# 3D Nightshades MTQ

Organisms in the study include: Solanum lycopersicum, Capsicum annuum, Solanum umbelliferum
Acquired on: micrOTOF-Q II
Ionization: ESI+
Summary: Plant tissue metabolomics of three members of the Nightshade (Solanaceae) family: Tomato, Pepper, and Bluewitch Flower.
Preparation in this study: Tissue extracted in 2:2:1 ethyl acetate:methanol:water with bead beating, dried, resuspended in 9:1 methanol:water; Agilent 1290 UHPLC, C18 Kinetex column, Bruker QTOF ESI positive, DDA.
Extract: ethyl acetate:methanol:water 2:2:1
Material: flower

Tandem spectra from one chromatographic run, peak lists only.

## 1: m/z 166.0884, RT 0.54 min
TOP, > 50 %:
103.052	120.079
HIGH, 15–50 %:
91.051
MID, 4–15 %:
93.068	104.053	121.084

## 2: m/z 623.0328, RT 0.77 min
TOP, > 50 %:
540.004	623.032
HIGH, 15–50 %:
331.955	393.970	413.978	455.986	475.994	477.989	541.006	558.016

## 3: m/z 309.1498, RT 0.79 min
TOP, > 50 %:
135.044	163.041
HIGH, 15–50 %:
145.029	164.044	262.106
MID, 4–15 %:
117.031	130.085	146.030	178.045	217.003

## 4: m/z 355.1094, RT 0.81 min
TOP, > 50 %:
163.041
HIGH, 15–50 %:
135.044	145.030
MID, 4–15 %:
117.028	136.073	164.070	184.038	188.969	257.099	291.032

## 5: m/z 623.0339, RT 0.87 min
TOP, > 50 %:
540.005	623.033
HIGH, 15–50 %:
331.958	351.960	393.970	413.977	475.995	477.993	558.015
MID, 4–15 %:
289.949

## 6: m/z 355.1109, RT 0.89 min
TOP, > 50 %:
135.043	163.040
HIGH, 15–50 %:
145.026
MID, 4–15 %:
117.030	136.072	164.047	184.974	269.051	285.039	317.058

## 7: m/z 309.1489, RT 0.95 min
TOP, > 50 %:
163.042
HIGH, 15–50 %:
117.035	130.088	135.041	145.028
MID, 4–15 %:
98.098	119.046	131.091	164.050	262.122

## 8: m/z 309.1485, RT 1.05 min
TOP, > 50 %:
163.041
HIGH, 15–50 %:
117.032	130.082	135.043	145.027	164.043
MID, 4–15 %:
107.047	157.078	177.058	299.830

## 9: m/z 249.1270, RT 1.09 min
TOP, > 50 %:
178.053	190.052	232.101
HIGH, 15–50 %:
117.030	135.042	145.027	160.041	163.041
MID, 4–15 %:
191.056	233.106

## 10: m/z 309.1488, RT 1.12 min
TOP, > 50 %:
163.040
HIGH, 15–50 %:
135.042	145.029
MID, 4–15 %:
89.036	117.033	130.087	136.046	164.047
LOW, ≤ 4 %:
107.046	147.113

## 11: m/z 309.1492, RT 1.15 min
TOP, > 50 %:
163.041
HIGH, 15–50 %:
135.043	145.029
MID, 4–15 %:
117.033	130.088	164.045
LOW, ≤ 4 %:
89.037	146.029

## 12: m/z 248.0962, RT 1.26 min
TOP, > 50 %:
178.051
HIGH, 15–50 %:
248.097
MID, 4–15 %:
109.059	135.053	145.028	163.034	179.050	190.045	232.090

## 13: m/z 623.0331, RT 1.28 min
TOP, > 50 %:
540.002	623.030
HIGH, 15–50 %:
331.957	393.972	413.976	455.988	477.989	558.012
MID, 4–15 %:
415.972	541.010

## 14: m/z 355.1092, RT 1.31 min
TOP, > 50 %:
163.040
HIGH, 15–50 %:
135.046	145.027	164.039
MID, 4–15 %:
112.111	117.030	136.043	165.047	271.113
LOW, ≤ 4 %:
174.051

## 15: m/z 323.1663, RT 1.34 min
TOP, > 50 %:
145.028	177.056
HIGH, 15–50 %:
117.033	149.060
MID, 4–15 %:
146.033	178.060
LOW, ≤ 4 %:
130.086

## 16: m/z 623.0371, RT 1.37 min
TOP, > 50 %:
540.005	623.030
HIGH, 15–50 %:
289.950	393.974	413.979	415.974	455.991	475.995	477.992	558.015

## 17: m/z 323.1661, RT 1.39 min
TOP, > 50 %:
145.029	177.056
HIGH, 15–50 %:
117.033	149.061
MID, 4–15 %:
146.033	178.059

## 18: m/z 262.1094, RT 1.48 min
TOP, > 50 %:
145.029	177.058	178.051	262.110
HIGH, 15–50 %:
117.034	123.044	149.061
MID, 4–15 %:
108.043	135.042	163.042

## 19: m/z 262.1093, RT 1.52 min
TOP, > 50 %:
145.029
HIGH, 15–50 %:
117.033	149.060	177.057	178.052	262.111
MID, 4–15 %:
89.036	134.035
LOW, ≤ 4 %:
108.043	146.030

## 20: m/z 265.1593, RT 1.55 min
TOP, > 50 %:
145.028
HIGH, 15–50 %:
117.032	149.059	177.056
MID, 4–15 %:
135.044	146.031	178.060	179.056	222.112	263.115

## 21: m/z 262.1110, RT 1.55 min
TOP, > 50 %:
178.053	262.111
HIGH, 15–50 %:
145.027
MID, 4–15 %:
108.046	117.032	149.058	177.055	179.056
LOW, ≤ 4 %:
135.049	147.134

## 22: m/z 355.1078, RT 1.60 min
TOP, > 50 %:
163.041
HIGH, 15–50 %:
135.043	145.029
MID, 4–15 %:
117.033	164.044

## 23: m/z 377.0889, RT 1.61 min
TOP, > 50 %:
163.041	273.029	377.085
HIGH, 15–50 %:
117.033	135.045	145.029	161.017	255.020	359.072
MID, 4–15 %:
124.991

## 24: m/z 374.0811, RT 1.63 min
TOP, > 50 %:
163.041
HIGH, 15–50 %:
117.032	145.028	273.031
MID, 4–15 %:
123.038	135.047	187.026	285.047	359.074	369.047

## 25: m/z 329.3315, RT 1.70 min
TOP, > 50 %:
112.111	255.245	329.328
HIGH, 15–50 %:
127.107	184.173	312.302
MID, 4–15 %:
113.118	123.047	129.141	185.170

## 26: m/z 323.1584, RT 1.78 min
TOP, > 50 %:
146.062
HIGH, 15–50 %:
145.030	177.058
MID, 4–15 %:
117.033	130.065	147.060	157.075	178.052	185.076	191.083

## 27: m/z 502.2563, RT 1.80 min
TOP, > 50 %:
222.116	310.216	502.255
HIGH, 15–50 %:
155.118	193.052	236.130	250.111	252.125	293.189
MID, 4–15 %:
165.056

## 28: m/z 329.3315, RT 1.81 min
TOP, > 50 %:
112.112	255.242	329.330
HIGH, 15–50 %:
129.143	184.175
MID, 4–15 %:
98.090	127.111	185.171	212.206	253.223

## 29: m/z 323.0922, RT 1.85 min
TOP, > 50 %:
146.062
HIGH, 15–50 %:
145.028
MID, 4–15 %:
128.050	130.065	131.068	147.065	149.059	173.076	177.057	271.068

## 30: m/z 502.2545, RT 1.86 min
TOP, > 50 %:
222.114	250.111	502.255
HIGH, 15–50 %:
165.055	193.053	220.102	252.123	293.186	310.215	500.242
